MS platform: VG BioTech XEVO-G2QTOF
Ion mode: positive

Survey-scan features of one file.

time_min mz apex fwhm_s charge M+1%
0.12 159.965 4.0e2 8 - -
0.25 186.953 5.6e2 2 - -
0.35 113.963 3.7e2 3 - -
0.39 186.956 6.7e2 14 - -
0.47 128.948 3.8e2 5 - -
0.51 113.964 4.2e2 3 - -
0.53 182.985 3.8e2 10 1 11
0.63 186.957 6.8e2 7 - -
0.67 182.988 4.1e2 2 - -
0.67 128.950 3.9e2 15 - -
0.74 110.008 4.3e4 5 - -
0.74 223.989 1.8e4 5 - -
0.74 128.019 1.8e4 5 1 17
0.74 200.972 1.6e4 5 - -
0.74 151.035 1.3e4 5 1 17
0.74 111.009 8.2e3 5 - -
0.74 112.006 6.7e3 5 - -
0.74 224.990 6.0e3 5 - -
0.74 182.962 5.2e3 5 - -
0.74 202.971 4.8e3 5 - -
0.74 201.974 4.6e3 5 - -
0.74 114.987 3.8e3 5 - -
0.74 132.997 3.8e3 5 - -
0.74 86.992 2.8e3 5 - -
0.74 156.014 1.8e3 5 - -
0.74 105.002 1.5e3 5 - -
0.74 94.045 7.7e2 6 - -
0.74 82.537 5.6e2 5 - -
0.74 149.955 4.8e2 5 - -
0.74 87.993 4.4e2 3 - -
0.75 183.961 1.5e3 5 - -
0.75 112.086 1.0e3 6 - -
0.75 146.165 6.2e2 5 - -
0.84 212.843 6.1e3 4 - -
0.86 104.106 8.4e3 4 1 7
0.86 176.091 2.3e3 4 - -
0.86 173.129 1.3e3 4 - -
0.88 148.060 1.9e4 5 - -
0.88 130.049 1.7e4 4 1 5
0.88 219.026 9.1e3 5 - -
0.88 160.096 7.6e3 5 - -
0.88 147.076 6.3e3 5 - -
0.88 142.085 1.7e3 6 - -
0.88 102.054 1.5e3 7 - -
0.88 84.044 1.3e3 4 - -
0.88 249.037 1.0e3 5 - -
0.89 97.028 9.0e2 6 - -
0.89 120.064 4.8e2 6 - -
0.93 98.984 9.6e2 7 - -
0.93 109.028 5.8e2 7 - -
0.93 225.017 4.1e2 7 - -
0.95 381.079 3.1e4 7 1 12
0.95 127.039 4.8e3 7 1 8
0.95 543.132 3.5e3 5 1 11
0.95 193.071 2.4e3 3 - -
0.95 145.049 2.2e3 7 - -
0.95 246.060 2.0e3 3 - -
0.95 261.038 1.6e3 6 - -
0.95 85.028 1.4e3 6 - -
0.95 490.177 1.3e3 5 1 18
0.95 189.039 1.2e3 11 - -
0.95 129.055 1.1e3 3 - -
0.95 115.038 1.0e3 6 - -
0.95 157.049 9.7e2 6 - -
0.95 139.039 9.1e2 3 - -
0.95 163.060 7.9e2 7 - -
0.95 111.043 7.1e2 5 - -
0.95 124.039 7.1e2 4 - -
0.95 69.033 5.8e2 8 - -
0.95 99.044 5.4e2 7 - -
0.95 289.095 5.0e2 6 - -
0.95 186.999 4.6e2 8 - -
0.95 326.117 4.0e2 3 - -
0.96 132.138 2.2e3 4 - -
0.96 130.122 2.1e3 4 - -
0.96 142.122 1.5e3 4 - -
0.96 175.107 1.3e3 4 - -
0.96 396.037 1.2e3 5 - -
0.96 177.039 8.2e2 4 - -
0.96 343.126 7.7e2 5 - -
0.96 141.018 6.7e2 5 - -
0.96 576.093 5.2e2 4 - -
0.96 279.048 4.1e2 7 - -
0.98 460.199 1.2e3 4 - -
0.98 174.076 5.1e2 5 - -
1.00 308.091 1.2e4 6 1 13
1.00 118.086 2.5e3 6 - -
1.00 72.080 5.0e2 4 - -
1.01 179.048 1.2e3 6 - -
1.01 277.028 5.7e2 7 - -
1.01 346.044 5.4e2 5 - -
1.01 138.058 4.3e2 5 - -
1.02 405.010 6.7e2 10 - -
1.06 172.096 4.2e2 10 - -
1.09 89.023 5.0e2 3 - -
1.09 321.961 8.9e2 5 - -
1.09 277.936 6.9e2 8 - -
1.10 322.968 8.0e2 5 - -
1.10 277.974 1.8e3 6 1 9
1.10 205.951 9.3e2 6 - -
1.11 277.971 2.0e3 5 - -
1.11 160.059 6.2e2 4 - -
1.17 141.019 3.7e2 2 - -
1.18 141.958 6.0e2 14 - -
1.18 177.039 3.7e2 7 - -
1.22 256.082 4.1e2 3 - -
1.22 124.038 4.8e2 4 - -
1.25 130.123 1.1e3 4 - -
1.27 158.961 5.3e2 15 - -
1.28 277.031 5.1e2 4 - -
1.29 132.138 1.7e3 3 1 6
1.31 263.957 5.0e2 17 - -
1.31 348.068 4.5e2 4 - -
1.32 133.031 9.4e2 5 - -
1.32 335.943 7.2e2 7 - -
1.32 201.954 4.0e2 6 - -
1.33 150.058 2.1e3 5 1 6
1.33 438.975 4.8e2 7 - -
1.39 162.021 6.3e2 8 - -
1.40 308.091 2.3e4 8 1 13
1.40 179.049 2.1e3 8 - -
1.40 233.056 4.0e2 10 - -
1.42 141.955 4.1e2 6 - -
1.43 438.982 6.1e2 5 - -
1.45 172.097 6.4e2 10 - -
1.46 335.940 5.5e2 9 - -
1.50 393.983 2.5e3 9 - -
1.50 157.013 1.8e3 17 1 7
1.50 230.990 9.8e2 11 - -
1.50 175.023 8.6e2 10 1 10
1.51 129.018 6.0e3 10 1 8
1.51 139.002 3.6e3 11 1 8
1.51 437.973 2.3e3 7 1 42
1.51 147.028 1.4e3 9 - -
1.51 111.008 1.3e3 9 - -
1.52 291.951 5.4e2 7 - -
1.63 172.059 4.6e2 3 - -
1.66 111.006 3.9e2 3 - -
1.68 128.951 4.1e2 2 - -
1.70 190.071 6.4e2 3 1 16
1.71 141.958 8.9e2 8 - -
1.71 148.059 4.9e2 1 - -
1.72 130.050 1.2e3 12 1 10
1.72 308.093 5.6e2 9 - -
1.74 172.060 4.6e2 1 - -
1.75 251.138 1.0e3 6 2 30
1.75 308.089 7.1e2 7 - -
1.76 101.023 1.2e3 5 - -
1.78 182.081 3.0e3 5 1 9
1.78 165.055 1.5e3 4 1 15
1.78 136.075 7.8e2 5 - -
1.82 138.091 1.6e3 4 - -
1.83 121.064 6.4e3 4 1 8
1.83 307.084 1.5e3 5 2 26
1.86 268.104 3.6e3 4 1 12
1.86 136.063 4.9e2 3 - -
1.87 86.096 1.9e3 4 - -
1.88 132.102 8.2e3 5 1 5
1.89 136.061 4.6e2 2 - -
1.89 133.104 6.1e2 4 - -
1.92 152.056 9.2e2 4 - -
1.92 284.101 3.8e2 4 - -
1.92 269.150 4.1e2 3 - -
1.96 128.950 4.6e2 5 - -
1.96 158.961 1.3e3 20 1 7
1.97 202.952 5.8e2 6 - -
2.00 141.958 4.6e2 5 - -
2.01 166.085 4.2e2 3 - -
2.05 168.101 9.8e2 3 - -
2.06 151.074 2.8e3 3 1 13
2.07 120.081 3.8e2 2 - -
2.09 166.089 3.8e2 3 - -
2.10 538.127 1.2e3 4 1 17
2.14 88.112 4.2e2 4 - -
2.14 605.236 2.3e3 6 - -
2.15 606.231 6.6e2 6 - -
2.17 163.039 1.9e3 6 - -
2.17 355.101 7.7e2 2 - -
2.22 251.139 5.5e4 3 1 15
2.22 234.112 1.3e3 3 1 10
2.22 249.122 1.2e3 3 - -
2.23 125.065 3.9e2 5 - -
2.29 149.059 6.2e2 4 - -
2.29 202.949 4.2e2 5 - -
2.29 166.086 2.4e4 4 1 11
2.29 120.080 1.2e4 4 1 9
2.29 131.050 8.0e2 4 - -
2.29 192.066 4.1e2 4 - -
2.34 158.961 1.5e3 47 - -
2.35 278.607 9.4e2 5 2 36
2.35 279.104 4.9e2 1 - -
2.36 186.956 3.9e2 23 - -
2.39 605.222 4.7e2 2 - -
2.40 220.118 6.6e3 4 1 10
2.41 202.106 4.9e2 3 - -
2.44 251.139 7.5e4 4 1 16
2.44 234.112 1.6e3 5 - -
2.44 163.039 1.1e3 4 1 13
2.44 250.126 4.8e2 5 - -
2.45 203.139 6.8e2 4 - -
